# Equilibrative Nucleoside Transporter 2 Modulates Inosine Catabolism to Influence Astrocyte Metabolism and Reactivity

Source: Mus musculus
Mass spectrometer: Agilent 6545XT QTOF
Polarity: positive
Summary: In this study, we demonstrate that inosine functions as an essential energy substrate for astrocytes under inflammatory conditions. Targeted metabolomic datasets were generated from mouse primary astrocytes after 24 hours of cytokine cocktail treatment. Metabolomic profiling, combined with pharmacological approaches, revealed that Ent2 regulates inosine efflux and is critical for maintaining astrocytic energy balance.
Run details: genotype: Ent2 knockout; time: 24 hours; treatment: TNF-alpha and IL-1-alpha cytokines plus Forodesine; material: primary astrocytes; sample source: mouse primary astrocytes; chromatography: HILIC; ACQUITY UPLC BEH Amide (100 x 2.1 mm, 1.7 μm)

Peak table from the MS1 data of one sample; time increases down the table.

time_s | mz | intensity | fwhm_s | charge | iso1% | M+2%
715 | 159.168 | 3.4e2 | 4 | - | - | -
715 | 135.081 | 2.6e2 | 4 | - | - | -
716 | 141.091 | 3.8e2 | 18 | - | - | -
716 | 250.891 | 3.1e2 | 11 | - | - | -
718 | 155.107 | 4.1e2 | 17 | - | - | -
719 | 759.220 | 3.8e2 | 14 | - | - | -
719 | 152.070 | 3.4e2 | 8 | - | - | -
720 | 245.197 | 3.0e2 | 3 | - | - | -
720 | 760.218 | 3.0e2 | 12 | - | - | -
721 | 96.080 | 3.4e2 | 6 | - | - | -
721 | 98.975 | 3.6e2 | 4 | - | - | -
721 | 85.085 | 3.5e2 | 12 | - | - | -
721 | 179.106 | 2.6e2 | 4 | - | - | -
722 | 159.169 | 3.1e2 | 5 | - | - | -
722 | 109.065 | 5.3e2 | 12 | - | - | -
723 | 55.054 | 3.8e2 | 25 | - | - | -
723 | 125.096 | 3.5e2 | 4 | - | - | -
723 | 94.065 | 2.7e2 | 4 | - | - | -
723 | 193.122 | 2.7e2 | 4 | - | - | -
724 | 157.086 | 3.0e2 | 7 | - | - | -
724 | 253.142 | 2.6e2 | 4 | - | - | -
724 | 135.081 | 2.9e2 | 2 | - | - | -
725 | 124.076 | 4.4e2 | 6 | - | - | -
725 | 320.873 | 4.3e2 | 73 | - | - | -
726 | 393.287 | 3.3e2 | 6 | - | - | -
726 | 124.085 | 3.1e2 | 3 | - | - | -
727 | 216.226 | 3.4e2 | 5 | - | - | -
727 | 96.081 | 3.5e2 | 16 | - | - | -
727 | 438.100 | 3.4e2 | 5 | - | - | -
728 | 449.359 | 3.8e2 | 19 | - | - | -
729 | 119.086 | 5.1e2 | 142 | - | - | -
729 | 157.169 | 2.9e2 | 5 | - | - | -
729 | 169.133 | 2.7e2 | 6 | - | - | -
731 | 245.197 | 3.7e2 | 23 | - | - | -
732 | 179.106 | 3.3e2 | 3 | - | - | -
732 | 94.065 | 3.2e2 | 4 | - | - | -
733 | 421.328 | 6.9e2 | 156 | - | - | -
733 | 112.095 | 3.3e2 | 8 | - | - | -
734 | 100.076 | 3.4e2 | 8 | - | - | -
734 | 211.133 | 3.9e2 | 24 | - | - | -
734 | 329.157 | 3.4e2 | 35 | - | - | -
735 | 139.051 | 7.1e2 | 192 | - | - | -
735 | 98.975 | 3.6e2 | 7 | - | - | -
735 | 102.128 | 3.8e2 | 14 | - | - | -
735 | 85.084 | 2.7e2 | 9 | - | - | -
736 | 244.932 | 2.9e2 | 6 | - | - | -
736 | 95.086 | 9.0e2 | 182 | - | - | -
737 | 250.891 | 3.4e2 | 7 | - | - | -
737 | 108.044 | 5.1e2 | 95 | - | - | -
737 | 84.045 | 3.2e2 | 10 | - | - | -
738 | 193.121 | 2.8e2 | 3 | - | - | -
738 | 101.060 | 7.6e2 | 77 | - | - | -
739 | 169.133 | 3.2e2 | 3 | - | - | -
739 | 83.085 | 2.8e2 | 5 | - | - | -
740 | 125.060 | 2.8e2 | 3 | - | - | -
740 | 250.987 | 5.5e2 | 109 | - | - | -
740 | 110.060 | 3.0e2 | 5 | - | - | -
740 | 438.100 | 2.6e2 | 4 | - | - | -
741 | 109.101 | 6.5e2 | 125 | - | - | -
742 | 112.076 | 3.9e2 | 15 | - | - | -
742 | 138.128 | 3.6e2 | 3 | - | - | -
742 | 94.065 | 2.7e2 | 4 | - | - | -
742 | 181.123 | 4.4e2 | 101 | - | - | -
744 | 250.891 | 2.6e2 | 3 | - | - | -
745 | 125.096 | 4.7e2 | 14 | - | - | -
745 | 228.195 | 2.9e2 | 6 | - | - | -
745 | 165.091 | 4.0e2 | 3 | - | - | -
746 | 115.076 | 7.9e2 | 99 | - | - | -
746 | 153.138 | 4.1e2 | 173 | - | - | -
746 | 139.094 | 3.4e2 | 15 | - | - | -
747 | 123.055 | 3.5e2 | 4 | - | - | -
747 | 84.045 | 3.3e2 | 7 | - | - | -
747 | 157.169 | 3.1e2 | 9 | - | - | -
747 | 138.128 | 3.0e2 | 5 | - | - | -
748 | 55.054 | 4.2e2 | 68 | - | - | -
749 | 195.138 | 5.4e2 | 109 | - | - | -
749 | 222.113 | 4.0e2 | 15 | - | - | -
749 | 74.096 | 3.6e2 | 22 | - | - | -
749 | 463.317 | 2.6e2 | 4 | - | - | -
750 | 102.128 | 5.0e2 | 43 | - | - | -
750 | 179.106 | 3.5e2 | 9 | - | - | -
750 | 155.107 | 4.4e2 | 46 | - | - | -
751 | 94.065 | 3.1e2 | 3 | - | - | -
751 | 253.142 | 3.1e2 | 9 | - | - | -
751 | 152.108 | 2.5e2 | 7 | - | - | -
752 | 85.065 | 4.5e2 | 48 | - | - | -
752 | 151.113 | 3.0e2 | 9 | - | - | -
752 | 135.081 | 2.9e2 | 2 | - | - | -
752 | 391.284 | 4.4e2 | 173 | - | - | -
753 | 113.060 | 8.3e2 | 88 | - | - | -
753 | 267.158 | 2.8e2 | 4 | - | - | -
754 | 313.162 | 2.5e2 | 4 | - | - | -
754 | 193.122 | 3.7e2 | 6 | - | - | -
755 | 99.044 | 7.8e2 | 98 | - | - | -
755 | 138.127 | 2.8e2 | 2 | - | - | -
755 | 228.195 | 2.6e2 | 4 | - | - | -
756 | 137.097 | 5.5e2 | 129 | - | - | -
756 | 112.076 | 2.9e2 | 3 | - | - | -
756 | 121.101 | 7.6e2 | 73 | - | - | -
756 | 132.077 | 4.3e2 | 63 | - | - | -
756 | 245.196 | 3.6e2 | 3 | - | - | -
756 | 139.094 | 3.1e2 | 9 | - | - | -
756 | 239.127 | 3.1e2 | 6 | - | - | -
756 | 165.091 | 2.9e2 | 11 | - | - | -
757 | 59.049 | 2.9e2 | 7 | - | - | -
757 | 227.128 | 2.9e2 | 6 | - | - | -
758 | 253.227 | 2.9e2 | 4 | - | - | -
759 | 167.107 | 9.3e2 | 146 | - | - | -
759 | 213.992 | 4.2e2 | 25 | - | - | -
759 | 100.083 | 3.1e2 | 7 | - | - | -
759 | 128.070 | 4.2e2 | 38 | - | - | -
760 | 159.168 | 3.6e2 | 6 | - | - | -
761 | 413.265 | 4.5e2 | 109 | - | - | -
761 | 83.085 | 3.4e2 | 12 | - | - | -
762 | 265.003 | 4.8e2 | 83 | - | - | -
762 | 123.055 | 3.5e2 | 12 | - | - | -
762 | 179.106 | 3.2e2 | 7 | - | - | -
762 | 125.060 | 3.6e2 | 7 | - | - | -
763 | 157.086 | 4.6e2 | 87 | - | - | -
763 | 211.133 | 4.1e2 | 46 | - | - | -
763 | 251.126 | 2.9e2 | 4 | - | - | -
763 | 183.102 | 5.8e2 | 40 | - | - | -
763 | 165.091 | 3.3e2 | 13 | - | - | -
764 | 153.091 | 5.1e2 | 107 | - | - | -
764 | 83.050 | 5.1e2 | 59 | - | - | -
764 | 157.169 | 4.4e2 | 3 | - | - | -
765 | 266.865 | 3.3e2 | 9 | - | - | -
765 | 196.966 | 2.9e2 | 10 | - | - | -
766 | 155.070 | 5.4e2 | 163 | - | - | -
766 | 214.179 | 3.0e2 | 6 | - | - | -
766 | 74.096 | 2.9e2 | 6 | - | - | -
766 | 255.195 | 2.7e2 | 3 | - | - | -
767 | 156.138 | 1.1e3 | 84 | - | - | -
767 | 125.096 | 4.4e2 | 7 | - | - | -
768 | 139.094 | 3.7e2 | 13 | - | - | -
768 | 112.076 | 3.1e2 | 5 | - | - | -
769 | 251.982 | 8.5e2 | 93 | - | - | -
769 | 109.064 | 6.1e2 | 19 | - | - | -
769 | 179.106 | 3.4e2 | 7 | - | - | -
769 | 83.085 | 2.7e2 | 3 | - | - | -
769 | 193.121 | 3.2e2 | 20 | - | - | -
770 | 241.002 | 9.2e2 | 98 | - | - | -
770 | 118.122 | 2.8e2 | 8 | - | - | -
770 | 102.091 | 2.9e2 | 4 | - | - | -
771 | 138.128 | 3.1e2 | 15 | - | - | -
772 | 202.105 | 5.2e2 | 67 | - | - | -
772 | 227.127 | 2.6e2 | 4 | - | - | -
772 | 288.289 | 5.4e2 | 62 | - | - | -
772 | 266.865 | 2.7e2 | 5 | - | - | -
773 | 142.122 | 6.7e2 | 96 | - | - | -
773 | 449.359 | 4.0e2 | 38 | - | - | -
774 | 85.084 | 3.6e2 | 6 | - | - | -
774 | 157.169 | 3.1e2 | 9 | - | - | -
775 | 128.070 | 3.1e2 | 4 | - | - | -
775 | 152.107 | 2.9e2 | 10 | - | - | -
777 | 463.317 | 2.5e2 | 4 | - | - | -
777 | 112.095 | 4.0e2 | 44 | - | - | -
778 | 81.070 | 9.2e2 | 128 | - | - | -
778 | 124.076 | 5.4e2 | 6 | - | - | -
778 | 251.126 | 2.4e2 | 4 | - | - | -
779 | 196.169 | 1.0e3 | 84 | - | - | -
779 | 320.873 | 2.9e2 | 9 | - | - | -
779 | 107.086 | 5.9e2 | 99 | - | - | -
779 | 82.065 | 3.7e2 | 24 | - | - | -
779 | 98.072 | 3.3e2 | 4 | - | - | -
779 | 110.097 | 3.0e2 | 5 | - | - | -
780 | 79.054 | 5.2e2 | 85 | - | - | -
780 | 100.082 | 4.4e2 | 27 | - | - | -
780 | 83.085 | 3.1e2 | 4 | - | - | -
780 | 165.091 | 3.0e2 | 3 | - | - | -
781 | 152.070 | 4.7e2 | 127 | - | - | -
781 | 112.077 | 3.4e2 | 10 | - | - | -
781 | 329.157 | 3.2e2 | 20 | - | - | -
782 | 102.091 | 3.4e2 | 10 | - | - | -
782 | 345.130 | 3.1e2 | 9 | - | - | -
783 | 436.112 | 2.5e2 | 3 | - | - | -
784 | 85.084 | 3.7e2 | 13 | - | - | -
784 | 169.133 | 3.4e2 | 5 | - | - | -
784 | 152.107 | 2.6e2 | 3 | - | - | -
785 | 85.065 | 5.2e2 | 51 | - | - | -
785 | 111.044 | 4.3e2 | 121 | - | - | -
785 | 123.055 | 3.5e2 | 17 | - | - | -
785 | 320.873 | 3.2e2 | 5 | - | - | -
785 | 185.118 | 3.0e2 | 4 | - | - | -
786 | 155.107 | 4.6e2 | 26 | - | - | -
786 | 239.212 | 3.2e2 | 4 | - | - | -
786 | 213.992 | 2.7e2 | 5 | - | - | -
786 | 136.062 | 5.6e2 | 118 | - | - | -
787 | 169.086 | 7.4e2 | 126 | - | - | -
787 | 98.071 | 3.1e2 | 5 | - | - | -
788 | 125.096 | 4.3e2 | 8 | - | - | -
788 | 112.076 | 4.0e2 | 6 | - | - | -
789 | 195.123 | 3.7e2 | 5 | - | - | -
789 | 193.122 | 3.2e2 | 6 | - | - | -
790 | 124.076 | 5.3e2 | 3 | - | - | -
790 | 118.122 | 3.6e2 | 7 | - | - | -
790 | 169.133 | 3.1e2 | 3 | - | - | -
790 | 128.070 | 3.4e2 | 11 | - | - | -
790 | 102.128 | 3.1e2 | 10 | - | - | -
791 | 112.095 | 4.7e2 | 63 | - | - | -
